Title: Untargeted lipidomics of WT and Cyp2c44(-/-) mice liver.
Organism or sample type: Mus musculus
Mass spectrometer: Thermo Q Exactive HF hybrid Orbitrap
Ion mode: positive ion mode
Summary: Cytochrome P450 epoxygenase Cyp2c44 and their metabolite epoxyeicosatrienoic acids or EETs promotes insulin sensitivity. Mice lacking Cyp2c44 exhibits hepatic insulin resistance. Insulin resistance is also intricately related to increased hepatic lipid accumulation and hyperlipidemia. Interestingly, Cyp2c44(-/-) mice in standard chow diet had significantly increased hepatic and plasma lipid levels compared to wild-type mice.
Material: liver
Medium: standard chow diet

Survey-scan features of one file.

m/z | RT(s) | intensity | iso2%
514.446 | 390 | 3.0e6 | -
868.535 | 390 | 2.9e6 | -
886.547 | 390 | 2.6e6 | -
500.430 | 390 | 2.4e6 | -
714.472 | 390 | 2.2e6 | -
606.377 | 390 | 2.1e6 | -
716.413 | 390 | 2.0e6 | -
379.357 | 390 | 2.0e6 | -
612.367 | 390 | 1.9e6 | -
772.477 | 390 | 1.7e6 | -
928.556 | 390 | 1.7e6 | -
486.414 | 390 | 1.6e6 | -
441.321 | 390 | 1.6e6 | -
914.577 | 390 | 1.6e6 | -
467.410 | 390 | 1.5e6 | -
626.501 | 390 | 1.4e6 | -
802.525 | 390 | 1.4e6 | -
794.498 | 390 | 1.3e6 | -
684.425 | 390 | 1.3e6 | -
465.406 | 390 | 1.1e6 | -
452.249 | 390 | 1.1e6 | -
474.415 | 390 | 1.1e6 | -
383.352 | 390 | 1.0e6 | -
624.388 | 390 | 9.8e5 | -
661.429 | 390 | 9.8e5 | -
455.410 | 390 | 9.6e5 | -
477.355 | 390 | 9.1e5 | -
902.541 | 391 | 9.6e6 | -
812.508 | 391 | 9.1e6 | 29
644.393 | 391 | 9.1e6 | -
856.572 | 391 | 7.3e6 | -
828.540 | 391 | 6.9e6 | -
846.551 | 391 | 6.3e6 | -
496.339 | 391 | 6.1e6 | -
694.466 | 391 | 6.0e6 | -
700.456 | 391 | 5.2e6 | -
806.554 | 391 | 5.2e6 | 30
750.493 | 391 | 4.7e6 | -
298.274 | 391 | 4.7e6 | -
848.566 | 391 | 4.2e6 | -
836.545 | 391 | 4.2e6 | -
810.493 | 391 | 3.9e6 | -
844.536 | 391 | 3.7e6 | -
862.554 | 391 | 3.6e6 | -
632.394 | 391 | 3.6e6 | -
370.278 | 391 | 3.6e6 | -
738.469 | 391 | 3.5e6 | -
524.467 | 391 | 3.4e6 | -
880.572 | 391 | 3.3e6 | -
437.287 | 391 | 3.3e6 | -
608.357 | 391 | 3.3e6 | -
934.531 | 391 | 3.2e6 | -
554.478 | 391 | 3.2e6 | -
676.419 | 391 | 3.2e6 | -
786.530 | 391 | 3.2e6 | -
930.572 | 391 | 3.0e6 | -
962.561 | 391 | 2.9e6 | -
313.274 | 391 | 2.9e6 | -
748.512 | 391 | 2.8e6 | -
392.228 | 391 | 2.6e6 | -
860.494 | 391 | 2.5e6 | -
760.478 | 391 | 2.4e6 | -
479.409 | 391 | 2.4e6 | -
570.474 | 391 | 2.3e6 | -
572.489 | 391 | 2.2e6 | -
540.462 | 391 | 2.0e6 | -
890.579 | 391 | 1.9e6 | -
584.489 | 391 | 1.9e6 | -
594.377 | 391 | 1.9e6 | -
822.589 | 391 | 1.8e6 | -
598.505 | 391 | 1.8e6 | -
906.571 | 391 | 1.8e6 | -
458.421 | 391 | 1.8e6 | -
436.254 | 391 | 1.8e6 | -
884.528 | 391 | 1.7e6 | -
628.516 | 391 | 1.7e6 | -
912.562 | 391 | 1.7e6 | -
732.483 | 391 | 1.7e6 | -
772.514 | 391 | 1.7e6 | -
460.364 | 391 | 1.6e6 | -
592.398 | 391 | 1.6e6 | -
526.447 | 391 | 1.6e6 | -
888.564 | 391 | 1.6e6 | -
556.459 | 391 | 1.6e6 | -
836.502 | 391 | 1.5e6 | -
920.514 | 391 | 1.5e6 | -
349.273 | 391 | 1.5e6 | -
478.353 | 391 | 1.5e6 | -
758.574 | 391 | 1.4e6 | -
510.451 | 391 | 1.4e6 | -
471.423 | 391 | 1.4e6 | -
692.451 | 391 | 1.4e6 | -
586.469 | 391 | 1.4e6 | -
303.231 | 391 | 1.4e6 | -
428.337 | 391 | 1.4e6 | -
408.223 | 391 | 1.4e6 | -
418.243 | 391 | 1.3e6 | -
400.378 | 391 | 1.3e6 | -
512.430 | 391 | 1.3e6 | -
558.474 | 391 | 1.3e6 | -
496.435 | 391 | 1.3e6 | -
490.373 | 391 | 1.3e6 | -
614.500 | 391 | 1.3e6 | -
450.270 | 391 | 1.3e6 | -
530.443 | 391 | 1.3e6 | -
716.450 | 391 | 1.2e6 | -
472.364 | 391 | 1.2e6 | -
339.290 | 391 | 1.2e6 | -
586.505 | 391 | 1.2e6 | -
706.464 | 391 | 1.2e6 | -
365.342 | 391 | 1.2e6 | -
463.376 | 391 | 1.2e6 | -
542.441 | 391 | 1.2e6 | -
820.549 | 391 | 1.2e6 | -
589.445 | 391 | 1.2e6 | -
610.507 | 391 | 1.2e6 | -
439.378 | 391 | 1.2e6 | -
343.173 | 391 | 1.1e6 | -
448.254 | 391 | 1.1e6 | -
790.523 | 391 | 1.1e6 | -
528.427 | 391 | 1.1e6 | -
756.482 | 391 | 1.1e6 | -
449.398 | 391 | 1.0e6 | -
672.542 | 391 | 1.0e6 | -
506.420 | 391 | 1.0e6 | -
434.239 | 391 | 1.0e6 | -
600.484 | 391 | 1.0e6 | -
492.280 | 391 | 1.0e6 | -
596.488 | 391 | 1.0e6 | -
938.564 | 391 | 1.0e6 | -
390.212 | 391 | 9.9e5 | -
493.386 | 391 | 9.7e5 | -
670.526 | 391 | 9.7e5 | -
381.336 | 391 | 9.7e5 | -
425.287 | 391 | 9.6e5 | -
364.197 | 391 | 9.5e5 | -
283.115 | 391 | 9.3e5 | -
501.391 | 391 | 9.2e5 | -
300.290 | 391 | 9.1e5 | -
563.429 | 391 | 9.1e5 | -
648.425 | 391 | 8.4e6 | -
450.358 | 391 | 6.0e6 | -
496.357 | 391 | 4.1e6 | -
828.503 | 391 | 4.1e6 | -
465.319 | 391 | 2.1e6 | -
537.334 | 391 | 2.0e6 | -
519.402 | 391 | 2.0e6 | -
670.408 | 391 | 1.7e6 | -
384.384 | 391 | 1.7e6 | -
547.434 | 391 | 1.6e6 | -
744.482 | 391 | 1.5e6 | -
894.547 | 391 | 1.4e6 | -
818.535 | 391 | 1.4e6 | -
477.392 | 391 | 1.2e6 | -
529.423 | 391 | 1.2e6 | -
363.287 | 391 | 1.1e6 | -
505.386 | 391 | 1.1e6 | -
591.460 | 391 | 1.1e6 | -
313.126 | 391 | 1.1e6 | -
561.451 | 391 | 1.0e6 | -
758.498 | 391 | 9.4e5 | -
503.407 | 392 | 5.9e6 | -
455.313 | 392 | 4.9e6 | -
672.423 | 392 | 3.8e6 | -
341.157 | 392 | 2.5e6 | -
397.183 | 392 | 2.5e6 | -
690.434 | 392 | 2.3e6 | -
353.157 | 392 | 2.3e6 | -
339.142 | 392 | 2.3e6 | -
482.431 | 392 | 2.1e6 | -
826.525 | 392 | 2.1e6 | -
295.115 | 392 | 2.0e6 | -
427.303 | 392 | 1.9e6 | -
385.184 | 392 | 1.9e6 | -
455.225 | 392 | 1.9e6 | -
466.353 | 392 | 1.9e6 | -
381.189 | 392 | 1.8e6 | -
559.434 | 392 | 1.8e6 | -
399.200 | 392 | 1.7e6 | -
495.329 | 392 | 1.7e6 | -
413.178 | 392 | 1.6e6 | -
850.524 | 392 | 1.6e6 | -
810.530 | 392 | 1.6e6 | -
441.210 | 392 | 1.6e6 | -
411.199 | 392 | 1.5e6 | -
654.376 | 392 | 1.5e6 | -
369.152 | 392 | 1.5e6 | -
425.214 | 392 | 1.5e6 | -
355.173 | 392 | 1.4e6 | -
451.303 | 392 | 1.4e6 | -
297.131 | 392 | 1.4e6 | -
577.445 | 392 | 1.3e6 | -
383.168 | 392 | 1.3e6 | -
708.420 | 392 | 1.3e6 | -
329.158 | 392 | 1.2e6 | -
367.173 | 392 | 1.2e6 | -
427.194 | 392 | 1.2e6 | -
443.225 | 392 | 1.2e6 | -
369.189 | 392 | 1.2e6 | -
395.168 | 392 | 1.1e6 | -
